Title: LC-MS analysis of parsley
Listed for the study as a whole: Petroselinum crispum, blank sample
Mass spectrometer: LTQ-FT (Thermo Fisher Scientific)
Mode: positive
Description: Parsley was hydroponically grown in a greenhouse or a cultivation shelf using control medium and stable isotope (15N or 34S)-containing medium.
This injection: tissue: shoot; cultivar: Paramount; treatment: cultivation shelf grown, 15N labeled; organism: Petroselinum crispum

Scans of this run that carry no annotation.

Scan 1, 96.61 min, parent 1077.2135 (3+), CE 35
685.4377 29
765.3695 28
944.6302 78
953.2441 39
1001.8029 31
1010.2356 55
1011.2112 42
1025.3778 100
1103.7700 29
1139.6517 73
1211.5283 62
1233.5065 55
1343.1686 48
1476.6036 28

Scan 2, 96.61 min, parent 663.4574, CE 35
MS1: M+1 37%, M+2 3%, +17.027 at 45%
495.3933 4
551.3226 44
607.3491 100

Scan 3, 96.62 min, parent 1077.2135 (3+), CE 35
497.4285 42
505.0812 42
797.4906 42
823.2690 100
874.5527 57
958.9412 51
984.4775 46
986.6625 84
987.3710 60
1029.9905 42
1031.2334 49
1058.9330 66
1098.3571 45
1343.8779 45

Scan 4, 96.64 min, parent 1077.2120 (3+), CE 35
894.2931 51
943.9221 56
944.7405 89
1009.9052 100
1010.6515 41
1025.3091 83
1058.6221 46
1097.3414 45
1103.2439 76
1233.1816 59
1234.2065 38
1342.2660 44
1343.2657 60
1476.2338 79

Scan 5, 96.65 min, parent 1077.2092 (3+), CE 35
849.1924 25
1010.0244 63
1010.6541 26
1025.1088 28
1059.5532 38
1079.1362 23
1102.7844 100
1103.6562 22
1130.0775 25
1174.1599 25
1395.5891 24
1420.4087 21
1475.0782 35
1521.5354 25

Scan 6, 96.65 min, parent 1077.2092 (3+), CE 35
765.3013 77
894.3948 54
943.9612 69
944.6729 73
1010.8357 100
1058.6963 42
1103.7142 55
1210.9414 47
1212.7036 45
1233.4908 95
1234.1638 43
1343.5309 49
1344.5621 42
1476.4606 38

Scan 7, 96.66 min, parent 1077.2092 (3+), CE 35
420.5884 42
567.1167 31
809.7365 37
938.8221 61
998.9528 83
1030.9500 61
1032.0603 50
1049.8613 53
1059.6688 100
1103.5355 34
1208.3564 56
1210.6100 67
1268.5577 36
1269.6790 42

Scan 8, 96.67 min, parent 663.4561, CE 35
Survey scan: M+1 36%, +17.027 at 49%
495.3645 5
551.3139 43
607.3455 100

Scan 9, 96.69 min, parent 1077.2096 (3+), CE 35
497.4756 26
675.1394 27
765.2635 53
766.2855 23
894.5212 22
944.7004 38
1010.3986 83
1025.3149 61
1103.5192 50
1211.3298 37
1233.3027 100
1269.4528 54
1343.6073 40
1443.6486 25

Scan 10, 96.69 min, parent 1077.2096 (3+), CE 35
505.4680 29
633.6334 32
748.7356 43
884.4200 29
943.9105 45
952.0172 32
986.0872 51
991.2860 90
1032.0034 45
1059.8250 84
1138.8771 100
1212.2706 42
1248.2175 50
1341.6898 40

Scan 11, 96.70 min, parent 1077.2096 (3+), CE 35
675.3404 39
844.5934 50
894.3347 47
944.5853 59
945.3989 35
1010.7020 100
1025.1270 60
1026.4181 38
1094.5592 50
1103.7649 77
1234.2081 47
1269.8159 57
1343.4050 49
1476.9973 71

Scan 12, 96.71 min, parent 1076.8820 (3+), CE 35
443.6274 39
454.6191 42
505.5629 85
684.6169 100
711.7192 46
820.7319 46
849.7628 54
861.5249 39
874.5873 36
881.1219 39
999.4727 54
1057.6324 58
1231.6658 92
1922.0546 50

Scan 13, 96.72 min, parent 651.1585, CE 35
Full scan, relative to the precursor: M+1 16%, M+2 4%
271.1750 100
433.1788 6
475.2670 5
519.2104 63
565.1038 5

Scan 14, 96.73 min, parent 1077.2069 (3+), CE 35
765.3031 21
944.5027 50
945.2468 28
1010.8109 100
1025.3927 51
1103.2893 35
1103.9738 47
1139.6184 18
1211.2957 36
1212.3990 35
1233.8301 50
1269.9620 29
1343.2313 48
1477.0092 44

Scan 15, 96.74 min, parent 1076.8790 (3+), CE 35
724.5446 75
764.4131 42
817.9154 55
822.4073 51
901.5459 75
1030.3540 75
1031.6523 55
1040.7274 90
1046.2568 50
1058.4434 40
1059.6946 75
1213.5359 85
1232.0392 100
1341.4559 45

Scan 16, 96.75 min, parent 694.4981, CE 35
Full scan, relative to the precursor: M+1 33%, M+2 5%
607.3255 7
663.3812 100

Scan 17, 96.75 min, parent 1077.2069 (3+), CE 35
467.5059 40
644.5496 54
767.2998 38
871.4542 39
928.9614 59
1011.7018 41
1060.0603 75
1079.2620 72
1104.2396 51
1224.5034 38
1234.4078 100
1345.2845 64
1397.6985 43
1477.9291 56

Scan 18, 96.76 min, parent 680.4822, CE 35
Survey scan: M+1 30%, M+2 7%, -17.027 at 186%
295.1914 18
417.8658 41
428.1600 30
523.8475 34
530.0787 31
550.8223 35
557.6112 23
624.5137 21
632.6149 20
635.2747 27
638.1711 31
649.4296 37
661.5969 100
663.4645 60

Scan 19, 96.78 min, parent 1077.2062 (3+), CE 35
685.5552 31
765.2885 48
944.8546 55
1010.5632 58
1011.2020 100
1025.2606 68
1026.2656 38
1103.7915 62
1210.8435 34
1234.0149 71
1234.6897 32
1269.8396 43
1343.4135 40
1543.3390 30

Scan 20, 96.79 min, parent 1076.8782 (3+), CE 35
426.5190 46
496.5973 46
557.6614 46
571.3697 58
755.4926 42
766.5702 40
892.5945 62
944.3490 42
948.5496 31
990.4434 39
999.7390 54
1030.0648 100
1061.1075 39
1339.9385 65

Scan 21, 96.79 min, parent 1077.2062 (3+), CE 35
766.2379 66
845.6558 60
935.5101 44
945.8330 56
1011.3142 72
1021.9431 77
1025.5725 80
1028.5200 61
1080.2505 47
1225.5757 57
1234.4507 95
1270.6239 50
1477.6008 100
1554.5931 49

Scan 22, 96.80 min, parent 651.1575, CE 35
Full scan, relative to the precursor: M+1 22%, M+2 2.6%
271.0912 100
433.1815 6
519.1293 61
565.1789 6

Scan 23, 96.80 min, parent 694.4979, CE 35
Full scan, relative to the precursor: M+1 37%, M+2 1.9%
607.4609 6
663.3675 100

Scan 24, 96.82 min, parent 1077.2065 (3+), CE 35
497.4879 32
693.1417 33
785.7738 35
945.1776 35
1011.2954 59
1025.0242 65
1026.2885 42
1050.9436 35
1079.0304 100
1234.2799 52
1343.2982 42
1344.5402 36
1370.9722 31
1397.1938 33

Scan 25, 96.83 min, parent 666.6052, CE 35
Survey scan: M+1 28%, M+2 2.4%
279.1669 10
387.3340 12
500.0668 9
522.7103 9
553.4240 17
554.3400 16
609.3926 79
610.4211 100
613.3937 9
617.3939 12
619.9828 10
635.5362 20
648.3769 37
649.2845 10

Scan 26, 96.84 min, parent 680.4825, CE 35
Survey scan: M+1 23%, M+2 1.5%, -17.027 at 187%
291.9485 23
387.4075 22
440.6987 24
488.2545 23
545.7534 70
549.3305 37
565.0402 27
567.5580 26
568.7054 27
582.7662 35
597.1016 22
613.6896 54
662.3207 100
663.4905 43

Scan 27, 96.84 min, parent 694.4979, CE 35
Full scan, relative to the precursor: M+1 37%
607.3864 6
663.3763 100

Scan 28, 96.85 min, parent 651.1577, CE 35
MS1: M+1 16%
271.1295 100
433.1901 5
475.2070 3
519.1757 67
565.2158 8

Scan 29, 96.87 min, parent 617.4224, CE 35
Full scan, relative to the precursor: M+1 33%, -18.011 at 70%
221.1893 7
291.1407 6
311.3790 6
391.3362 10
409.3963 3
429.5102 4
431.3691 13
443.4238 4
499.3825 4
525.4429 5
563.3050 4
575.6623 4
581.5845 15
599.4478 100

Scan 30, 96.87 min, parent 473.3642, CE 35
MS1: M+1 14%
148.8063 13
221.1245 16
275.1045 7
315.3778 7
341.3554 21
361.4081 7
363.1642 13
367.3198 7
389.3371 19
393.4062 6
437.3507 89
442.1431 7
451.3916 13
455.3521 100

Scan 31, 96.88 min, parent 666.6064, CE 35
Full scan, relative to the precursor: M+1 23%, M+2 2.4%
327.2784 10
379.4172 8
498.3694 8
553.4290 11
554.1922 21
555.2108 9
592.7147 10
609.3553 47
610.4741 100
617.4024 12
630.2818 11
630.9276 8
631.6076 11
648.3577 14

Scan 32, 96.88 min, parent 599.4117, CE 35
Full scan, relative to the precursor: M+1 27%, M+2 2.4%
203.0977 10
221.1048 39
287.2467 8
377.3307 9
387.4427 15
391.4581 19
419.3896 12
431.3554 15
507.5629 33
525.3219 8
539.4164 26
563.5806 14
580.9103 9
581.5203 100

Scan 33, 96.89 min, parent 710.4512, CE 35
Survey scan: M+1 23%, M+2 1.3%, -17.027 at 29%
608.4271 12
609.3698 4
664.3720 100
665.4913 21

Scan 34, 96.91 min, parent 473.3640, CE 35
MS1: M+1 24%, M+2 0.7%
172.8076 5
200.9771 5
221.0805 4
229.2458 4
247.2376 3
266.7608 5
297.1040 3
311.2339 4
387.3664 6
419.4789 5
427.4774 6
437.4920 100
455.3955 78

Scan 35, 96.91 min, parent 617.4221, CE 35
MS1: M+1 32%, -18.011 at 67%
225.2554 4
233.1045 4
287.2421 6
377.2663 4
408.3809 4
431.4214 16
465.5003 4
505.5112 5
525.5097 4
541.3187 5
559.6793 6
581.5843 5
598.6780 12
599.4448 100

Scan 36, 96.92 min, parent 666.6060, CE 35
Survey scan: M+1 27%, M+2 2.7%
305.0299 5
306.2988 7
469.1427 6
491.5807 6
525.3207 7
533.4852 6
552.1371 6
553.3439 17
554.3566 30
609.4608 37
610.3580 100
613.4430 12
648.4023 12
649.2310 17

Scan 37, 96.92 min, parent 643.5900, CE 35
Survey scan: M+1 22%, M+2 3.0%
281.2561 7
337.3132 7
389.2722 6
422.2632 9
494.3175 6
498.8030 7
583.3968 49
584.5378 20
600.0695 13
607.5930 7
611.4484 17
625.4476 100
626.4632 24
628.2843 19

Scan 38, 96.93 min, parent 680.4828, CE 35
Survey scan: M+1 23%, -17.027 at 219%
282.1207 20
301.1787 63
313.1848 36
431.2062 19
433.4945 22
497.4747 19
508.4876 30
527.1234 17
562.5015 17
567.5500 17
648.4879 22
661.6507 100
662.3815 82
663.5537 36

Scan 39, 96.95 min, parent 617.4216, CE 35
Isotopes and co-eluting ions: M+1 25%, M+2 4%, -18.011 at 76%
181.0379 4
225.2167 3
277.2237 4
377.2120 5
413.1808 3
431.4171 11
499.5688 3
525.3901 6
559.5131 8
571.3104 3
581.4925 17
599.5590 100

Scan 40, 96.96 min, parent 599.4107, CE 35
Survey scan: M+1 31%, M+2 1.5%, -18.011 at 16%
221.1781 30
271.0764 6
339.3308 7
365.2476 7
387.2756 8
391.3346 21
419.5149 6
431.4220 8
507.4777 32
525.7481 6
539.5988 8
543.5359 7
563.4832 12
581.3578 100

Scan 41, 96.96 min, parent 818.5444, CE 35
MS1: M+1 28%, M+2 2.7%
445.4661 35
539.5838 28
541.6143 25
565.5870 73
620.4641 30
623.9889 32
636.3305 36
705.8554 33
720.6453 31
731.6577 59
732.5266 69
786.8671 29
799.5728 100
801.5674 28

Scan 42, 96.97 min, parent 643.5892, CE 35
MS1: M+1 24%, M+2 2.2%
335.4014 7
422.3719 5
459.3733 7
569.5571 7
571.4857 13
581.8408 9
583.4887 43
607.6014 5
613.5540 6
614.3903 10
615.3044 5
625.4449 100
626.4205 16
629.3551 7

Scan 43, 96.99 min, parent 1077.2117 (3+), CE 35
894.7590 41
907.3645 47
972.6134 53
995.0505 37
1008.9502 56
1009.9142 29
1010.8206 100
1062.8672 65
1068.4070 51
1079.2900 51
1343.3461 44
1344.2944 33
1366.7035 27
1476.4312 27

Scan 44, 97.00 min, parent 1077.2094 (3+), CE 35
497.0487 53
764.3600 53
765.4015 75
944.2128 76
1009.5352 67
1010.4891 63
1102.5137 59
1103.2717 54
1210.2743 70
1211.3970 78
1233.1641 87
1269.2179 100
1342.7517 71
1520.3787 84

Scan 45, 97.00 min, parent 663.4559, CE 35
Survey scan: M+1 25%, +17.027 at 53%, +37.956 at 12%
495.3344 5
551.4406 45
607.4421 100

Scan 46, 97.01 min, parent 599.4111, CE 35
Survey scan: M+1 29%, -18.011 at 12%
221.0884 25
373.3187 7
377.3862 9
387.2924 10
391.4564 9
447.1770 6
507.3772 27
515.4282 6
525.2960 8
541.3307 7
543.3387 7
557.8137 7
563.3905 10
581.4506 100

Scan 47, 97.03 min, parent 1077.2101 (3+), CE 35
894.3362 33
1010.2307 100
1025.2974 40
1058.6218 37
1103.2542 46
1130.4177 21
1138.7457 29
1211.3933 33
1233.3932 64
1343.0378 21
1370.0300 24
1444.0919 24
1476.1304 40
1543.4312 44

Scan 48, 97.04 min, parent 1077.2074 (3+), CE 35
497.2994 52
694.3080 41
843.8051 80
878.0419 46
944.1394 40
944.8627 40
971.9486 36
997.2816 38
1045.4833 40
1059.7271 76
1232.6702 73
1341.8733 100
1342.6869 50
1542.9119 36

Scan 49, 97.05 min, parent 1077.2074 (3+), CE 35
944.3187 38
945.1678 31
1009.9464 48
1010.7433 78
1024.3713 31
1025.2897 81
1026.2571 31
1103.4282 100
1211.3427 26
1232.9390 46
1234.0184 46
1269.2245 29
1343.0173 25
1476.5695 32

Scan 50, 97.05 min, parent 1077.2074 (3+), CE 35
497.5696 24
738.7504 37
771.1245 34
816.4989 37
863.5677 32
960.9753 27
1009.6841 100
1020.2502 24
1025.6948 63
1031.1440 37
1102.2661 83
1354.3240 27
1421.0305 24
1474.8405 30

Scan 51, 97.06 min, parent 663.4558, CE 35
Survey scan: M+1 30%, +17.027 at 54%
495.3162 5
551.3420 48
607.3563 100

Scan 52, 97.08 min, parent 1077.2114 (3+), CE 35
685.6078 54
764.3681 42
935.2655 49
944.2350 100
1010.3228 43
1025.3468 68
1102.4686 51
1103.2449 61
1210.2979 60
1233.6053 72
1268.9862 50
1342.6014 66
1343.4652 89
1476.0419 58

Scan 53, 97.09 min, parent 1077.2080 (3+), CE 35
691.9398 26
765.6595 46
804.2821 26
943.9750 48
963.6943 100
985.3987 26
1000.4331 43
1009.9189 78
1027.0205 38
1079.2161 39
1261.7844 41
1268.7023 32
1343.3652 54
1541.8436 32

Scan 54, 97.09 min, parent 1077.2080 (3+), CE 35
674.8470 28
685.6007 34
944.5897 57
1009.9910 100
1010.7756 68
1025.3060 52
1103.2898 35
1211.3635 68
1233.4362 97
1269.1543 35
1343.4255 76
1443.2772 40
1476.5123 53
1543.1073 26

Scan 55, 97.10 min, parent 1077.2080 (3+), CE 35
764.3228 38
884.3987 35
893.6094 98
940.9016 38
996.5378 49
1009.8202 100
1024.1610 43
1058.4672 55
1079.2616 35
1094.1827 58
1210.5865 49
1223.5713 35
1397.2242 38
1511.7705 35

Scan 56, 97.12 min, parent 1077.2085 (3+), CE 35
765.2671 34
766.4180 34
894.4846 60
944.4222 39
1010.4795 66
1024.8207 66
1103.6191 67
1139.6738 39
1211.3948 100
1233.4929 81
1234.3094 34
1343.4449 43
1443.0096 48
1476.4742 56

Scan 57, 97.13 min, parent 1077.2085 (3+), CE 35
438.4160 82
729.3733 79
791.5916 51
798.0248 100
926.9448 84
965.3143 79
1024.3435 55
1025.4327 79
1096.3463 45
1097.6152 87
1102.5142 63
1103.5894 45
1232.7911 76
1268.2959 50

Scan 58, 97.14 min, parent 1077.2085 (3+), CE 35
844.5632 38
928.6282 31
944.5231 79
1011.0182 100
1025.2043 33
1026.1947 37
1103.9706 39
1212.0503 78
1234.0940 90
1270.2557 44
1343.5898 57
1344.7133 47
1476.9030 31
1521.2802 34

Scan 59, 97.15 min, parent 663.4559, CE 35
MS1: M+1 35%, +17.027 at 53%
495.4703 3
551.3245 43
607.4251 100

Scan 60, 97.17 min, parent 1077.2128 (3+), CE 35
497.1739 31
944.8873 62
1010.9840 57
1025.3337 32
1026.5641 17
1095.1305 25
1104.0205 65
1211.3956 22
1233.8123 100
1234.6946 24
1270.0103 59
1274.4832 30
1343.0869 17
1477.1478 39
